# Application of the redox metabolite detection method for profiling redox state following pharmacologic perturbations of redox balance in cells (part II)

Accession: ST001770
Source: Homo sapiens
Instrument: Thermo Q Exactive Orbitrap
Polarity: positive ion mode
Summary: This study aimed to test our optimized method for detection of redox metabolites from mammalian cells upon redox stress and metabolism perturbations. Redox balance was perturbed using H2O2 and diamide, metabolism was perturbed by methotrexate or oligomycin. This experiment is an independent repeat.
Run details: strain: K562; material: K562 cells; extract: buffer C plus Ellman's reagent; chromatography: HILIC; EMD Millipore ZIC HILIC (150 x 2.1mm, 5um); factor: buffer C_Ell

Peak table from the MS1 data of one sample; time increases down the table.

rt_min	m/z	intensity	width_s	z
9.22	130.056	8.9e5	17	-
9.22	147.124	7.8e5	17	-
9.22	190.118	7.3e5	13	-
9.22	458.100	5.5e5	24	-
9.22	199.180	4.7e5	45	-
9.22	583.114	4.5e5	11	-
9.22	235.041	3.7e5	9	-
9.22	536.164	2.6e5	41	-
9.26	108.011	1.0e6	9	-
9.26	126.017	8.5e5	9	-
9.26	126.018	6.6e5	9	-
9.26	130.089	5.6e5	15	-
9.26	85.028	5.3e5	36	-
9.26	125.984	1.7e5	13	-
9.29	258.075	9.7e5	11	-
9.29	633.117	9.5e5	11	-
9.29	143.048	6.7e5	15	-
9.29	751.092	6.5e5	13	-
9.29	883.144	4.3e5	9	-
9.29	708.128	4.1e5	21	1
9.29	383.089	3.4e5	9	-
9.29	876.106	3.3e5	9	-
9.29	187.126	2.1e5	34	-
9.33	473.119	8.8e5	13	-
9.33	758.131	7.1e5	11	-
9.33	133.055	6.9e5	9	-
9.33	265.113	5.0e5	9	-
9.33	323.144	4.7e5	17	-
9.33	127.019	4.3e5	17	-
9.33	775.071	4.1e5	17	-
9.33	190.107	3.9e5	21	-
9.33	215.069	3.1e5	6	-
9.33	133.101	2.1e5	11	-
9.33	111.074	1.7e5	11	-
9.33	96.016	1.3e5	13	-
9.36	88.039	1.0e6	21	-
9.36	134.058	9.9e5	13	-
9.36	135.065	8.2e5	13	-
9.36	368.081	2.3e5	13	-
9.36	70.029	2.2e5	9	-
9.36	115.039	2.0e5	9	-
9.36	98.024	2.0e5	6	-
9.36	304.113	1.8e5	11	-
9.36	301.186	1.6e5	11	-
9.36	308.069	6.1e4	6	-
9.40	72.044	9.1e5	13	-
9.40	159.029	7.2e5	15	-
9.40	133.066	7.2e5	11	-
9.40	266.086	6.8e5	13	-
9.40	170.096	3.9e5	49	-
9.40	233.076	3.6e5	11	-
9.40	172.060	3.1e5	11	-
9.40	176.103	2.7e5	9	-
9.40	301.113	2.7e5	9	-
9.40	91.052	2.5e5	9	-
9.40	147.085	2.0e5	11	-
9.40	158.154	1.9e5	15	-
9.40	268.102	1.5e5	17	-
9.40	135.067	1.3e5	9	-
9.40	114.055	1.3e5	11	-
9.43	190.071	9.0e5	13	-
9.43	273.018	5.6e5	19	-
9.43	239.138	5.4e5	45	-
9.43	113.023	5.1e5	17	-
9.43	551.072	4.7e5	11	1
9.43	284.028	3.9e5	9	-
9.43	516.032	3.3e5	19	-
9.43	868.365	3.2e5	17	-
9.43	395.023	2.8e5	11	-
9.43	361.171	2.6e5	11	-
9.43	525.043	2.4e5	13	-
9.43	132.102	2.0e5	9	-
9.43	360.060	1.8e5	9	-
9.43	493.109	1.6e5	11	-
9.43	206.066	1.5e5	11	-
9.43	255.058	1.5e5	9	-
9.43	199.169	1.5e5	11	-
9.43	462.146	1.2e5	13	-
9.43	245.076	1.1e5	9	-
9.47	204.043	1.0e6	19	-
9.47	375.040	6.4e5	15	-
9.47	567.049	6.4e5	15	-
9.47	375.052	6.3e5	9	-
9.47	361.056	5.4e5	11	-
9.47	162.076	5.0e5	13	-
9.47	263.087	4.8e5	13	-
9.47	391.017	4.4e5	19	-
9.47	101.060	3.8e5	13	-
9.47	281.061	3.3e5	15	-
9.47	383.038	3.3e5	9	-
9.47	589.281	3.3e5	11	-
9.47	231.097	3.2e5	17	-
9.47	378.082	3.0e5	15	-
9.47	500.055	2.7e5	15	-
9.47	210.087	2.6e5	9	-
9.47	465.014	2.3e5	11	-
9.47	356.278	2.3e5	15	-
9.47	210.060	2.2e5	15	-
9.47	119.089	2.2e5	9	-
9.47	316.059	2.1e5	9	-
9.47	258.053	2.0e5	11	-
9.47	194.084	2.0e5	13	-
9.47	544.173	2.0e5	13	-
9.47	450.104	1.8e5	9	-
9.47	100.075	1.7e5	11	-
9.47	144.065	1.6e5	9	-
9.47	171.138	1.5e5	15	-
9.47	228.111	1.4e5	9	-
9.47	795.055	1.4e5	9	-
9.47	334.196	1.3e5	11	-
9.47	146.045	1.3e5	9	-
9.47	83.270	1.2e5	13	-
9.47	105.067	8.9e4	9	-
9.50	263.073	8.6e5	6	-
9.50	244.165	6.5e5	13	-
9.50	391.192	5.1e5	13	-
9.50	371.041	4.4e5	9	-
9.50	267.097	4.3e5	9	-
9.50	365.104	3.5e5	6	-
9.50	274.102	3.2e5	9	-
9.50	950.929	3.0e5	11	-
9.50	219.097	2.5e5	9	-
9.50	761.584	2.0e5	15	-
9.50	194.117	1.9e5	11	-
9.50	209.076	1.4e5	11	-
9.50	420.014	1.4e5	9	-
9.50	191.164	1.3e5	13	-
9.50	226.180	1.2e5	13	-
9.54	112.112	3.1e5	13	-
9.58	363.187	3.4e5	9	-
9.68	572.186	9.6e5	11	-
9.68	166.062	7.2e5	15	-
9.68	91.784	4.6e5	11	-
9.72	79.021	7.5e5	71	-
9.72	183.733	6.3e5	17	-
9.72	184.415	6.1e5	21	-
9.72	71.073	5.1e5	9	-
9.72	149.057	5.1e5	15	-
9.72	135.101	4.3e5	51	-
9.75	353.122	4.0e5	11	-
9.83	116.070	4.0e5	41	-
9.86	110.071	4.0e5	17	-
9.86	263.054	3.6e5	13	-
9.90	272.999	3.5e5	15	-
9.90	405.197	2.9e5	11	-
9.90	165.088	2.7e5	17	-
9.90	80.973	1.9e5	11	-
9.93	274.068	6.9e5	9	-
9.93	102.128	3.6e5	154	-
9.93	74.024	3.5e5	11	-
9.93	837.144	2.7e5	9	-
9.93	126.266	2.6e5	11	-
9.93	184.345	2.2e5	11	-
9.93	141.018	1.8e5	13	-
9.93	71.073	1.6e5	11	-
9.93	166.062	1.1e5	11	-
9.97	376.025	7.8e5	13	-
9.97	716.153	3.5e5	9	-
9.97	157.080	2.9e5	13	-
9.97	430.038	2.1e5	15	-
9.97	183.801	1.7e5	11	-
10.00	932.096	3.2e5	9	-
10.00	475.094	2.3e5	13	-
10.04	489.114	1.0e6	13	1
10.04	339.069	1.0e6	13	-
10.04	184.086	5.1e5	32	-
10.04	310.112	3.7e5	13	-
10.04	177.127	2.0e5	9	-
10.04	450.005	1.6e5	13	-
10.04	609.115	1.4e5	6	-
10.08	184.138	4.5e5	9	-
10.08	420.331	3.5e5	377	-
10.08	544.121	2.8e5	11	-
10.08	428.178	2.4e5	15	-
10.08	151.096	1.2e5	239	-
10.08	359.095	1.1e5	13	-
10.11	216.014	1.0e6	19	-
10.11	234.024	9.5e5	22	-
10.11	845.147	9.2e5	9	-
10.11	606.144	8.1e5	9	-
10.11	194.032	7.3e5	13	-
10.11	343.111	7.2e5	11	-
10.11	639.071	7.1e5	13	-
10.11	325.101	6.0e5	11	-
10.11	195.016	5.5e5	11	-
10.11	656.096	5.3e5	13	-
10.11	300.083	4.9e5	13	-
10.11	760.583	4.9e5	32	-
10.11	290.020	4.8e5	13	-
10.11	315.058	4.4e5	11	-
10.11	550.106	3.7e5	9	-
10.11	757.086	3.5e5	11	-
10.11	405.067	3.4e5	9	-
10.11	377.098	3.2e5	13	-
10.11	867.129	3.0e5	9	-
10.11	367.077	2.6e5	9	-
10.11	325.042	2.0e5	13	-
10.11	455.075	1.9e5	9	-
10.11	122.995	1.8e5	11	-
10.11	171.138	1.6e5	176	-
